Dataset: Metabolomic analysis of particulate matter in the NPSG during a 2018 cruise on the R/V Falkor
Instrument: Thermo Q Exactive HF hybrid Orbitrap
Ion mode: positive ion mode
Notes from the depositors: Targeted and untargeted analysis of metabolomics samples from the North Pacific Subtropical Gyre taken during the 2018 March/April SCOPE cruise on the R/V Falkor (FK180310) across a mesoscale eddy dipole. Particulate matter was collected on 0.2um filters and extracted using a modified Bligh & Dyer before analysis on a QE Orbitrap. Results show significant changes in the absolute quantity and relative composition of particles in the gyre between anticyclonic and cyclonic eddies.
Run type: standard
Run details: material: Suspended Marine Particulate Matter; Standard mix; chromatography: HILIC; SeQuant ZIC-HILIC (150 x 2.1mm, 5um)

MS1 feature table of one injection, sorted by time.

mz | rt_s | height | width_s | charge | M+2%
63.027 | 4 | 1.3e5 | 7 | - | -
228.069 | 5 | 1.6e5 | 4 | - | -
210.058 | 5 | 1.2e5 | 4 | - | -
170.027 | 5 | 1.1e5 | 4 | - | -
159.027 | 5 | 4.5e4 | 4 | - | -
214.901 | 5 | 4.3e4 | 5 | - | -
213.283 | 5 | 4.2e4 | 5 | - | -
69.045 | 6 | 2.4e5 | 5 | - | -
102.092 | 6 | 2.2e5 | 38 | - | -
100.040 | 6 | 1.7e5 | 6 | - | -
102.055 | 6 | 9.6e4 | 3 | - | -
97.040 | 6 | 9.5e4 | 12 | - | -
79.022 | 6 | 9.3e4 | 9 | - | -
112.063 | 6 | 9.1e4 | 13 | - | -
141.102 | 8 | 3.1e5 | 4 | - | -
204.124 | 8 | 3.0e5 | 4 | - | -
111.056 | 8 | 2.9e5 | 23 | - | -
193.109 | 8 | 2.9e5 | 4 | - | -
115.051 | 8 | 2.9e5 | 6 | - | -
312.892 | 8 | 2.8e5 | 4 | - | -
139.087 | 8 | 2.8e5 | 4 | - | -
123.092 | 8 | 2.6e5 | 9 | - | -
102.067 | 8 | 2.5e5 | 4 | - | -
139.123 | 8 | 2.5e5 | 4 | - | -
125.108 | 8 | 2.4e5 | 21 | - | -
319.895 | 8 | 2.0e5 | 4 | - | -
220.120 | 8 | 2.0e5 | 4 | - | -
153.102 | 8 | 2.0e5 | 4 | - | -
148.087 | 8 | 2.0e5 | 4 | - | -
160.902 | 8 | 1.7e5 | 4 | - | -
127.062 | 8 | 1.7e5 | 3 | - | -
89.035 | 8 | 1.6e5 | 5 | - | -
138.077 | 8 | 1.6e5 | 3 | - | -
96.081 | 8 | 1.6e5 | 30 | - | -
103.051 | 8 | 1.6e5 | 4 | - | -
175.098 | 8 | 1.5e5 | 5 | - | -
137.107 | 8 | 1.4e5 | 8 | - | -
134.071 | 8 | 1.3e5 | 5 | - | -
98.061 | 8 | 1.2e5 | 8 | - | -
135.067 | 8 | 1.1e5 | 16 | - | -
98.097 | 8 | 8.8e4 | 12 | - | -
308.883 | 9 | 5.8e4 | 19 | - | -
169.050 | 10 | 5.3e4 | 7 | - | -
164.921 | 11 | 1.0e5 | 17 | - | -
162.929 | 11 | 5.3e4 | 63 | - | -
202.918 | 11 | 4.6e4 | 37 | - | -
136.076 | 12 | 1.1e5 | 42 | - | -
142.939 | 12 | 4.4e4 | 13 | - | -
94.066 | 13 | 2.8e5 | 22 | - | -
362.217 | 13 | 1.9e5 | 422 | - | -
290.196 | 13 | 1.5e5 | 71 | - | -
332.207 | 13 | 1.1e5 | 126 | - | -
284.197 | 13 | 8.0e4 | 45 | - | -
404.264 | 13 | 6.3e4 | 75 | - | -
193.002 | 13 | 4.9e4 | 8 | - | -
107.967 | 13 | 4.8e4 | 18 | - | -
139.988 | 14 | 4.9e4 | 15 | - | -
96.958 | 16 | 4.4e4 | 10 | - | -
369.189 | 16 | 4.3e4 | 68 | - | -
364.233 | 17 | 1.8e5 | 72 | - | -
297.050 | 17 | 1.8e5 | 54 | - | -
147.102 | 17 | 4.6e4 | 19 | - | -
108.081 | 18 | 1.4e5 | 43 | - | -
130.065 | 18 | 8.1e4 | 29 | - | -
100.113 | 18 | 8.0e4 | 271 | - | -
360.238 | 18 | 6.1e4 | 94 | - | -
207.018 | 18 | 5.9e4 | 15 | - | -
60.064 | 18 | 5.2e4 | 93 | - | -
183.161 | 18 | 5.1e4 | 56 | - | -
286.165 | 18 | 4.8e4 | 71 | - | -
301.126 | 18 | 4.7e4 | 77 | - | -
228.160 | 18 | 4.4e4 | 6 | - | -
212.033 | 18 | 4.0e4 | 7 | - | -
172.181 | 18 | 3.8e4 | 28 | - | -
202.922 | 19 | 6.2e4 | 30 | - | -
160.915 | 19 | 4.6e4 | 47 | - | -
89.060 | 19 | 4.4e4 | 55 | - | -
273.133 | 19 | 3.9e4 | 19 | - | -
253.105 | 20 | 7.0e4 | 84 | - | -
192.102 | 20 | 3.7e4 | 9 | - | -
228.934 | 21 | 7.1e4 | 54 | - | -
418.244 | 21 | 5.0e4 | 14 | - | -
438.270 | 21 | 4.1e4 | 51 | - | -
164.082 | 21 | 4.1e4 | 9 | - | -
346.223 | 22 | 1.0e5 | 71 | - | -
138.103 | 22 | 6.3e4 | 46 | - | -
106.066 | 22 | 4.7e4 | 29 | - | -
239.164 | 22 | 4.4e4 | 6 | - | -
117.091 | 22 | 4.1e4 | 24 | - | -
385.183 | 22 | 4.0e4 | 25 | - | -
116.107 | 22 | 1.9e5 | 207 | - | -
136.112 | 22 | 8.1e4 | 351 | - | -
354.099 | 22 | 5.8e4 | 39 | - | -
294.952 | 23 | 2.1e5 | 77 | - | -
122.970 | 23 | 9.5e4 | 88 | - | -
295.152 | 23 | 4.5e4 | 22 | - | -
225.123 | 23 | 4.2e4 | 23 | - | -
297.169 | 23 | 4.2e4 | 10 | - | -
334.944 | 24 | 9.0e4 | 49 | - | -
152.949 | 24 | 7.2e4 | 80 | - | -
378.249 | 24 | 6.1e4 | 96 | - | -
530.815 | 24 | 5.3e4 | 65 | - | -
422.275 | 24 | 5.2e4 | 64 | - | -
390.212 | 24 | 4.2e4 | 7 | - | -
151.148 | 24 | 4.1e4 | 9 | - | -
152.128 | 25 | 4.6e4 | 8 | - | -
272.186 | 25 | 4.6e4 | 51 | - | -
335.978 | 27 | 6.4e4 | 75 | - | -
113.096 | 27 | 3.8e4 | 31 | - | -
227.937 | 29 | 6.6e4 | 59 | - | -
400.992 | 29 | 5.6e4 | 55 | - | -
344.207 | 29 | 5.1e4 | 9 | - | -
284.295 | 29 | 3.8e4 | 9 | - | -
398.994 | 30 | 1.0e5 | 63 | - | -
390.249 | 30 | 7.7e4 | 65 | - | -
134.071 | 30 | 3.9e4 | 7 | - | -
402.249 | 30 | 3.8e4 | 13 | - | -
196.097 | 30 | 3.8e4 | 24 | - | -
313.996 | 31 | 1.2e5 | 98 | - | -
151.012 | 31 | 8.2e4 | 50 | - | -
360.202 | 31 | 5.1e4 | 87 | - | -
418.244 | 31 | 4.8e4 | 66 | - | -
400.916 | 31 | 4.2e4 | 8 | - | -
346.186 | 31 | 4.1e4 | 20 | - | -
336.238 | 31 | 4.0e4 | 50 | - | -
101.079 | 31 | 3.9e4 | 11 | - | -
199.133 | 31 | 3.9e4 | 18 | - | -
339.921 | 32 | 3.8e4 | 30 | - | -
121.973 | 33 | 8.8e4 | 82 | - | -
406.244 | 33 | 7.3e4 | 84 | - | -
242.223 | 33 | 5.9e4 | 48 | - | -
330.191 | 33 | 5.3e4 | 79 | - | -
154.123 | 33 | 5.1e4 | 123 | - | -
366.212 | 33 | 4.2e4 | 20 | - | -
162.103 | 33 | 3.8e4 | 7 | - | -
85.065 | 34 | 3.9e4 | 9 | - | -
153.127 | 35 | 4.3e4 | 10 | - | -
161.999 | 37 | 8.4e4 | 61 | - | -
272.150 | 37 | 4.3e4 | 21 | - | -
192.102 | 37 | 4.2e4 | 23 | - | -
374.254 | 37 | 4.1e4 | 7 | - | -
96.056 | 37 | 3.9e4 | 8 | - | -
179.143 | 38 | 4.8e4 | 11 | - | -
167.118 | 38 | 3.9e4 | 31 | - | -
290.269 | 38 | 3.8e4 | 27 | - | -
96.958 | 40 | 4.2e4 | 22 | - | -
127.112 | 40 | 4.0e4 | 11 | - | -
245.139 | 40 | 3.9e4 | 31 | - | -
552.811 | 40 | 3.9e4 | 7 | - | -
253.180 | 40 | 3.9e4 | 13 | - | -
357.968 | 41 | 8.0e4 | 63 | - | -
311.147 | 41 | 6.0e4 | 125 | - | -
228.160 | 41 | 4.5e4 | 20 | - | -
240.142 | 42 | 3.9e4 | 19 | - | -
177.091 | 42 | 3.8e4 | 7 | - | -
199.181 | 43 | 3.9e4 | 20 | - | -
185.154 | 43 | 3.7e4 | 5 | - | -
188.942 | 44 | 1.3e5 | 74 | - | -
214.144 | 45 | 4.9e4 | 82 | - | -
196.097 | 45 | 4.1e4 | 14 | - | -
384.978 | 45 | 4.0e4 | 14 | - | -
165.127 | 45 | 4.0e4 | 11 | - | -
137.984 | 46 | 5.1e4 | 86 | - | -
284.295 | 46 | 3.8e4 | 8 | - | -
95.050 | 47 | 6.6e4 | 26 | - | -
80.980 | 47 | 4.0e4 | 13 | - | -
101.080 | 47 | 3.9e4 | 31 | - | -
186.160 | 48 | 4.3e4 | 19 | - | -
199.133 | 49 | 3.9e4 | 14 | - | -
167.143 | 49 | 3.8e4 | 6 | - | -
367.094 | 50 | 2.5e5 | 84 | - | -
125.091 | 50 | 5.2e4 | 59 | - | -
178.123 | 50 | 5.1e4 | 96 | - | -
138.066 | 50 | 4.8e4 | 72 | - | -
224.128 | 50 | 4.4e4 | 77 | - | -
225.123 | 50 | 4.2e4 | 4 | - | -
337.205 | 50 | 3.9e4 | 11 | - | -
119.069 | 50 | 3.8e4 | 12 | - | -
390.212 | 51 | 4.1e4 | 23 | - | -
107.050 | 51 | 3.9e4 | 6 | - | -
85.065 | 51 | 4.4e4 | 28 | - | -
410.239 | 51 | 3.9e4 | 7 | - | -
84.045 | 55 | 3.9e4 | 46 | - | -
101.071 | 56 | 2.4e5 | 4 | - | -
73.077 | 56 | 1.5e5 | 4 | - | -
126.103 | 56 | 1.2e5 | 6 | - | -
102.067 | 56 | 7.0e4 | 32 | - | -
129.066 | 56 | 4.9e4 | 46 | - | -
137.082 | 56 | 4.2e4 | 18 | - | -
185.154 | 56 | 3.9e4 | 23 | - | -
272.150 | 56 | 3.8e4 | 37 | - | -
138.055 | 58 | 4.0e4 | 32 | - | -
189.113 | 63 | 4.1e4 | 42 | - | -
264.181 | 63 | 4.2e4 | 28 | - | -
94.546 | 64 | 1.9e5 | 60 | - | -
226.108 | 65 | 3.7e4 | 16 | - | -
137.107 | 66 | 4.7e4 | 46 | - | -
187.004 | 66 | 3.8e4 | 9 | - | -
292.212 | 66 | 3.8e4 | 12 | - | -
284.295 | 67 | 4.3e4 | 21 | - | -
